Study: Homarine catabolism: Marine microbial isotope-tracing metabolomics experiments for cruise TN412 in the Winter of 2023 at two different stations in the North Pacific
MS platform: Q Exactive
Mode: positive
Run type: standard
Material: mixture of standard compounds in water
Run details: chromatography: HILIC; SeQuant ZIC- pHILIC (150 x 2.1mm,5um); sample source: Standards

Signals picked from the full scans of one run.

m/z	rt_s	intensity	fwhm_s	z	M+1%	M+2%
97.040	261	3.4e4	15	-	-	-
102.034	261	3.2e4	25	-	-	-
85.040	262	3.5e4	21	-	-	-
216.096	263	4.4e4	7	-	-	-
100.040	264	3.5e4	49	-	-	-
122.071	265	1.4e5	6	-	-	-
115.095	265	3.6e4	47	-	-	-
166.065	265	3.5e4	52	-	-	-
129.066	266	3.1e4	14	-	-	-
91.030	268	9.1e4	30	-	-	-
257.267	269	4.8e4	30	-	-	-
420.146	269	3.1e4	12	-	-	-
282.030	269	3.0e4	42	-	-	-
153.077	270	4.1e4	15	-	-	-
124.044	270	3.2e4	39	-	-	-
140.107	271	5.2e4	51	-	-	-
112.051	271	4.8e4	7	-	-	-
153.139	272	3.1e4	15	-	-	-
226.937	273	4.1e4	42	-	-	-
343.296	274	4.2e4	69	-	-	-
365.207	274	3.8e4	40	-	-	-
259.148	274	3.4e4	15	-	-	-
139.123	274	3.3e4	11	-	-	-
98.985	274	3.3e4	46	-	-	-
101.060	274	3.1e4	7	-	-	-
223.977	275	2.0e5	99	-	-	-
89.060	275	3.6e4	36	-	-	-
384.358	276	4.6e4	54	-	-	-
319.055	276	3.6e4	20	-	-	-
163.076	276	3.4e4	19	-	-	-
96.045	276	3.2e4	7	-	-	-
284.295	277	8.4e4	72	-	-	-
193.134	277	5.8e4	86	-	-	-
115.087	277	5.7e4	10	-	-	-
144.077	277	4.5e4	18	-	-	-
141.114	277	3.6e4	45	-	-	-
69.045	277	3.4e4	13	-	-	-
102.128	277	3.4e4	35	-	-	-
215.164	277	3.2e4	8	-	-	-
112.087	278	3.0e5	10	3	19	-
